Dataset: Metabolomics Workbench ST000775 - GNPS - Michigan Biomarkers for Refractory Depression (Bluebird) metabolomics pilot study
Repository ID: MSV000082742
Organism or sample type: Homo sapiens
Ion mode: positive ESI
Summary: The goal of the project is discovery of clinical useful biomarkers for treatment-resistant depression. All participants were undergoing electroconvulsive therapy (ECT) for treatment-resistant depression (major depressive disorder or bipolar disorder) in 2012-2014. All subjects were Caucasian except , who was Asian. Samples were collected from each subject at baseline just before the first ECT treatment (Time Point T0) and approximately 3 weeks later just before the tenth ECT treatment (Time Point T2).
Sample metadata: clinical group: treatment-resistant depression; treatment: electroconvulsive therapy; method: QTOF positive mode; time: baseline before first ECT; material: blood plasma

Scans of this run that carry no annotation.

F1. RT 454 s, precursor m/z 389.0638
	116.9684=28%
	195.0364=100%
	371.0554=21%
	389.0655=7%

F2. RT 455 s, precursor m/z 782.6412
	184.0739=60%
	262.2527=29%
	577.5157=5%
	584.5757=13%
	586.5906=4%
	599.4901=7%
	599.5177=5%
	602.5882=54%
	620.5976=7%
	641.5816=5%
	723.4843=16%
	723.5353=10%
	764.6376=100%

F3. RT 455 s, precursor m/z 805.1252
	184.0736=100%
	387.2883=15%
	612.5369=11%
	612.5743=35%
	622.4969=10%
	736.5533=24%
	737.5458=11%
	746.6055=37%
	747.6143=14%
	762.6190=25%
	773.6423=13%
	788.5842=13%
	788.6209=14%
	788.6486=20%
	795.6396=44%
	796.6689=11%
	799.6611=13%
	805.1293=26%

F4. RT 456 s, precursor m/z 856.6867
	184.0736=12%
	796.6364=14%
	798.6360=100%

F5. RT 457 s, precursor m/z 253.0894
	59.0633=47%
	116.9685=76%
	134.9792=6%
	195.0369=100%
	253.0895=10%

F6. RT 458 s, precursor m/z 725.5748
	59.0622=100%
	195.0365=24%
	364.2567=7%
	427.0068=8%
	542.4887=97%
	560.4297=36%
	666.4807=54%
	666.4910=49%

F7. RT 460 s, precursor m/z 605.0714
	215.1413=6%
	217.0175=100%
	223.0505=9%
	271.2033=11%
	279.1149=24%
	335.1740=21%
	343.0813=6%
	411.0445=74%
	605.0754=10%

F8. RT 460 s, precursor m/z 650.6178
	59.0623=16%
	265.2618=3%
	284.2809=3%
	615.5010=3%
	632.6042=7%
	632.6245=12%
	633.6314=5%
	650.6149=100%

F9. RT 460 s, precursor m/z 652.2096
	59.0627=100%
	89.0573=4%
	133.0867=7%

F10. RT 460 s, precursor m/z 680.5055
	439.2021=7%
	495.2652=25%
	551.3270=31%
	607.3893=41%
	663.4505=100%

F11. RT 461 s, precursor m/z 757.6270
	184.0706=32%
	262.2541=6%
	378.3699=7%
	470.3578=5%
	483.3725=13%
	552.5026=4%
	563.4488=6%
	577.5753=5%
	579.5300=6%
	598.5904=40%
	616.5964=100%
	696.5721=6%
	698.4917=8%
	722.5941=4%
	739.6069=11%

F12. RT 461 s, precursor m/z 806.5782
	184.0718=16%
	623.4993=3%
	747.4990=4%
	748.6187=64%
	806.5694=100%

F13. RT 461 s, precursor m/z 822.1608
	146.9825=4%
	184.0734=26%
	638.5822=77%
	639.5829=53%
	762.4199=19%
	762.5767=92%
	763.5793=100%

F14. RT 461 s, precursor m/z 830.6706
	184.0732=18%
	668.6433=5%
	770.6014=6%
	772.6174=82%
	830.6722=100%

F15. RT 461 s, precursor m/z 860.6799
	184.0738=14%
	195.0364=10%
	666.5208=4%
	802.6307=100%

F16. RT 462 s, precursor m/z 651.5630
	59.0632=42%
	282.2801=3%
	516.5175=9%
	516.5272=6%
	651.5601=100%

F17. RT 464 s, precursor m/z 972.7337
	264.2677=15%
	612.6052=13%
	630.6136=96%
	648.6310=16%
	792.6595=5%
	912.6652=6%
	954.7186=100%
	972.7308=85%

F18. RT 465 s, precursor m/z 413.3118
	146.8744=6%
	148.8884=10%
	162.9461=18%
	180.9546=3%
	222.0258=4%
	232.9820=83%
	250.9911=8%
	251.0012=5%
	264.2745=17%
	293.0066=83%
	294.0145=4%
	311.0157=17%
	353.0327=14%
	353.0591=6%
	404.3078=33%
	413.3118=100%

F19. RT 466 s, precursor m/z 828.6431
	184.0729=11%
	626.5886=6%
	630.6049=3%
	648.6306=20%
	666.6403=41%
	750.5682=5%
	768.5134=4%
	770.5868=3%
	770.6169=5%
	809.6649=3%
	810.6845=5%
	828.6483=100%

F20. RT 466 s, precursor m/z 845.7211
	184.0741=20%
	787.6660=100%
	845.7177=14%

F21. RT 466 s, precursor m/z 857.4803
	184.0750=19%
	195.0362=19%
	797.6175=5%
	798.6137=5%
	799.6646=100%
	857.4835=42%

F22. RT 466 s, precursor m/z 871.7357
	184.0739=18%
	813.6811=100%
	871.7346=13%

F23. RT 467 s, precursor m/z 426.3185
	95.0850=1%
	104.1087=1%
	118.9201=2%
	121.1024=1%
	136.9290=1%
	162.9462=18%
	180.9594=2%
	184.0703=4%
	222.0171=5%
	240.0320=1%
	264.2694=16%
	294.1985=1%
	307.1993=1%
	387.7692=2%
	404.3233=5%
	417.3177=20%
	426.3215=100%

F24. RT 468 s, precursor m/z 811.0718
	184.0723=33%
	626.5891=15%
	627.5830=79%
	628.6007=7%
	652.5958=4%
	750.5656=15%
	751.5834=100%
	752.5819=23%
	776.5889=5%
	786.5908=4%
	787.6818=14%

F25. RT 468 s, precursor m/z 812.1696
	184.0729=93%
	626.5806=10%
	627.5843=12%
	628.5833=10%
	652.6061=12%
	653.6053=15%
	750.5735=20%
	751.5795=18%
	752.5848=15%
	753.5760=9%
	776.5906=21%
	777.5806=10%
	777.6076=12%
	787.6725=56%
	788.6645=60%
	809.6494=100%
	810.6491=90%
	812.1586=31%

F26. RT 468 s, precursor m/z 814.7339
	125.0009=6%
	184.0743=100%
	185.0770=35%
	796.6760=16%
	812.0756=11%

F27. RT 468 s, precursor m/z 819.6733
	184.0742=10%
	185.0764=1%
	390.3700=1%
	586.5845=2%
	604.5981=2%
	612.6065=2%
	630.6091=2%
	636.6277=1%
	760.6213=5%
	761.5902=15%
	766.5491=1%
	790.1180=3%
	802.6640=1%
	814.6807=2%
	819.6625=100%

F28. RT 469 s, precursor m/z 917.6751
	652.5811=5%
	723.5092=6%
	776.5905=23%
	820.6439=10%
	835.6723=100%
	917.6728=74%

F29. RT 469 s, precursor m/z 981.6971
	184.0741=15%
	787.6696=100%
	981.6969=22%

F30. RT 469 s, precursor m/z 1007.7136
	184.0741=13%
	813.6848=100%
	1007.7111=23%

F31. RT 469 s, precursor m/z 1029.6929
	776.5947=12%
	835.6644=100%
	1029.6866=16%

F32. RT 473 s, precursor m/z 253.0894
	59.0631=40%
	116.9686=68%
	134.9788=6%
	195.0364=100%
	253.0893=11%

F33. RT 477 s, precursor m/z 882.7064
	184.0732=11%
	824.6490=100%

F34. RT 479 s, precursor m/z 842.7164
	59.0630=9%
	184.0734=91%
	264.2670=5%
	586.5995=6%
	604.5997=16%
	680.6491=7%
	766.6581=36%
	784.5888=100%
	784.6902=6%
	824.7049=6%
	832.6733=6%
	835.6659=21%
	836.6801=5%

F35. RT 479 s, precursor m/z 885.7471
	184.0734=13%
	825.6721=9%
	827.6849=100%
	885.7344=17%

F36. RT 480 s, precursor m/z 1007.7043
	184.0727=13%
	813.6823=100%
	1007.7078=24%

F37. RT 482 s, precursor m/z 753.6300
	321.2097=17%
	377.2380=5%
	633.4733=44%
	693.4969=100%
	694.5074=5%
	753.6270=7%

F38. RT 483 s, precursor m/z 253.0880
	59.0631=43%
	116.9683=71%
	134.9793=6%
	195.0369=100%
	253.0916=10%

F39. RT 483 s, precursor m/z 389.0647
	116.9680=29%
	195.0362=100%
	371.0532=20%
	389.0677=7%

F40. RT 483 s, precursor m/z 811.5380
	184.0729=15%
	217.0185=43%
	262.2539=4%
	613.6141=5%
	617.5117=100%
	631.6198=14%
	793.6698=43%

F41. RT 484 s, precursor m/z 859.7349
	184.0737=18%
	801.6837=100%
	859.7289=27%

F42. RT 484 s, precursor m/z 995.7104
	184.0725=15%
	801.6832=100%
	995.7090=24%

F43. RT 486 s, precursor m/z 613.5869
	313.2746=38%
	314.2787=40%
	339.2903=36%
	340.2939=45%
	578.5210=100%
	596.5347=10%

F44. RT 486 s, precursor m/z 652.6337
	59.0633=15%
	337.2749=4%
	353.2651=5%
	355.2841=14%
	355.3209=4%
	379.2827=3%
	379.2963=2%
	435.3552=4%
	463.3729=3%
	519.4380=4%
	547.4746=4%
	575.5020=4%
	576.5746=5%
	617.5381=5%
	617.5696=2%
	634.6005=3%
	635.5196=2%
	652.6356=100%

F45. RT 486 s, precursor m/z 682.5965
	59.0620=2%
	88.0776=18%
	367.3429=2%
	369.3486=7%
	441.2205=2%
	496.2675=3%
	497.2722=7%
	552.3276=2%
	553.3306=4%
	595.5732=2%
	608.3917=2%
	609.3944=11%
	628.5997=2%
	646.5970=2%
	664.6349=7%
	664.6675=2%
	665.4609=42%
	682.5992=100%

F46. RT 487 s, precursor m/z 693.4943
	59.0633=7%
	236.2355=13%
	264.2622=4%
	295.1926=16%
	321.2097=68%
	339.2219=6%
	377.2407=17%
	499.4308=6%
	576.5771=40%
	591.4771=5%
	594.5802=13%
	633.4796=100%

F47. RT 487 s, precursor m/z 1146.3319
	266.9986=1%
	281.0498=2%
	341.0233=3%
	355.0716=12%
	371.1023=11%
	429.0886=10%
	445.1218=8%
	503.1141=3%
	519.1190=1%
	519.1429=1%
	550.6292=3%
	551.6262=4%
	651.1445=1%
	824.6633=1%
	889.2390=1%
	1086.6041=2%
	1111.2911=12%
	1146.3202=100%

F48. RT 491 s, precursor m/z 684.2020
	147.0665=2%
	207.0321=3%
	221.0849=5%
	266.9990=2%
	281.0502=3%
	295.1062=1%
	341.0167=20%
	355.0688=12%
	359.0285=1%
	400.9814=2%
	429.0876=31%
	684.2000=100%

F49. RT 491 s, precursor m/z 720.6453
	100.1129=19%
	184.0704=10%
	579.5318=100%
	603.5936=24%
	605.5566=5%
	660.4996=5%
	720.6385=82%

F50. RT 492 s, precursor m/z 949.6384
	199.0765=4%
	219.1744=30%
	253.0862=3%
	255.1380=10%
	311.1980=9%
	658.3978=2%
	708.3599=2%
	755.5703=2%
	755.6284=2%
	764.4123=4%
	764.4506=2%
	820.4899=11%
	876.5482=13%
	876.5760=4%
	889.6054=10%
	891.6907=3%
	932.6124=15%
	949.6429=100%

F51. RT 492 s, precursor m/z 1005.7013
	199.0762=3%
	219.1739=18%
	255.1383=17%
	282.2799=2%
	311.2004=27%
	367.2618=4%
	423.3260=4%
	714.4349=2%
	764.4323=3%
	811.6066=3%
	811.6421=2%
	820.4908=13%
	876.5527=24%
	932.6202=37%
	988.6884=4%
	988.7469=3%
	988.7820=6%
	1005.7002=100%

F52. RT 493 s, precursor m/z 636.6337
	59.0636=26%
	264.2653=25%
	264.2821=8%
	337.2760=21%
	339.2956=12%
	430.3650=4%
	430.3918=9%
	430.4367=6%
	600.6160=15%
	601.5213=41%
	601.5815=5%
	617.6470=7%
	618.6161=63%
	618.6656=17%
	619.4441=7%
	619.5284=7%
	619.5723=5%
	636.6401=100%

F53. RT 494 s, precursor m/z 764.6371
	184.0742=6%
	282.2764=5%
	467.3734=14%
	491.3741=20%
	575.5040=13%
	579.5319=100%

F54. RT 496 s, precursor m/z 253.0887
	59.0633=41%
	116.9687=73%
	134.9787=6%
	195.0367=100%
	253.0896=10%

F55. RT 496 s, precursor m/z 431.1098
	116.9691=15%
	195.0357=63%
	237.0826=100%
	431.1108=8%

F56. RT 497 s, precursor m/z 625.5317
	59.0636=12%
	116.9681=1%
	195.0389=8%
	221.0812=6%
	221.1013=4%
	237.0869=15%
	295.0995=8%
	369.1105=2%
	431.0995=5%
	431.1185=11%
	625.5318=100%

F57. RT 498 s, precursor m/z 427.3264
	86.0985=2%
	107.0819=2%
	118.9207=3%
	136.9323=3%
	162.9461=18%
	184.0733=4%
	222.0206=4%
	232.9876=2%
	240.0279=3%
	262.9824=4%
	264.2658=11%
	264.2855=3%
	295.2002=2%
	308.2099=3%
	376.3984=2%
	406.3376=4%
	418.3188=25%
	427.3281=100%

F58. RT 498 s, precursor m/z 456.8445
	162.9474=15%
	184.0734=5%
	232.9841=7%
	238.9991=8%
	250.9909=7%
	264.2682=21%
	314.9804=19%
	396.9842=47%
	418.3186=21%
	426.3116=7%
	426.8246=17%
	427.3257=100%
	427.8270=19%
	456.8480=21%

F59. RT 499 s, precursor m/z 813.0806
	184.0736=100%
	185.0784=5%
	632.6429=6%
	750.5829=5%
	787.6735=5%
	788.6185=5%
	794.6680=4%
	794.6941=13%
	795.7033=5%
	808.6105=7%
	809.5953=5%
	809.6335=7%
	810.5970=10%

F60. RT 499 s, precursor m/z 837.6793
	654.6142=14%
	778.6057=28%
	834.9917=1%
	837.6762=100%

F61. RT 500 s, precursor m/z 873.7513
	184.0738=17%
	815.6969=100%
	873.7469=15%

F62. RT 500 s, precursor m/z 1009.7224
	184.0734=13%
	815.6982=100%
	1009.7229=24%

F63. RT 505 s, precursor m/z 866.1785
	184.0724=4%
	778.6034=2%
	794.5651=1%
	806.6255=3%
	807.5836=4%
	808.5980=4%
	815.6781=2%
	830.7170=2%
	834.6795=2%
	836.1266=2%
	836.6290=2%
	837.6616=3%
	838.6759=2%
	840.7056=2%
	848.6800=1%
	851.7079=3%
	852.6918=6%
	866.1707=100%

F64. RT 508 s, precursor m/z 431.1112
	116.9689=17%
	134.9811=4%
	195.0358=66%
	237.0831=100%
	431.1096=7%

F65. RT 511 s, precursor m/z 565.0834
	195.0357=25%
	310.9986=5%
	329.0081=11%
	371.0548=100%
	565.0819=10%

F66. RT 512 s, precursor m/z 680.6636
	59.0631=20%
	264.2660=2%
	381.2988=3%
	383.3163=3%
	427.0094=1%
	437.3606=1%
	463.3795=1%
	491.4139=3%
	495.2624=4%
	519.4340=1%
	551.3257=4%
	604.6008=6%
	607.3863=7%
	621.0275=1%
	622.6115=1%
	662.6345=1%
	663.4510=17%
	680.6627=100%

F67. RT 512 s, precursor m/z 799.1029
	217.0178=63%
	411.0453=100%
	587.0591=9%
	605.0696=31%
	799.1008=18%

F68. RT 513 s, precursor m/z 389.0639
	116.9686=29%
	134.9783=4%
	195.0365=100%
	371.0529=19%
	389.0662=6%

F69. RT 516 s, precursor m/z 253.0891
	59.0632=45%
	116.9686=77%
	134.9783=7%
	195.0363=100%
	253.0906=12%

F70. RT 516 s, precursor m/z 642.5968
	313.2736=26%
	369.3326=33%
	383.3153=6%
	537.4796=5%
	607.5615=100%

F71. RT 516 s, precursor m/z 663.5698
	135.1214=4%
	147.1192=4%
	161.1329=6%
	277.2143=9%
	278.2822=4%
	295.2227=17%
	369.3516=100%
	383.1446=4%
	439.2116=9%
	477.4290=5%
	495.2729=22%
	551.3299=22%
	607.3871=34%
	645.5818=6%
	645.6337=20%
	663.5630=88%

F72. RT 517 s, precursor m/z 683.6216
	59.0634=100%
	205.1398=16%
	331.9102=10%
	341.0256=16%
	370.3604=43%
	370.3766=11%
	384.3307=22%
	386.3489=11%
	429.0860=35%
	437.3521=12%
	579.5264=75%
	585.5340=14%
	604.5838=55%
	647.6057=14%
	666.4464=87%
	666.5256=44%

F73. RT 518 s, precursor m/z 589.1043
	201.0425=41%
	377.0434=4%
	395.0734=100%
	427.0089=8%
	445.0061=4%
	469.0563=7%
	589.1121=7%

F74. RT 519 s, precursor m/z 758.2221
	147.0661=2%
	184.0731=4%
	207.0332=2%
	221.0842=4%
	266.9972=1%
	281.0512=18%
	295.1049=1%
	299.0612=2%
	326.9664=2%
	341.0163=9%
	355.0680=6%
	359.0245=1%
	415.0369=6%
	429.0896=9%
	503.1067=15%
	758.2195=100%
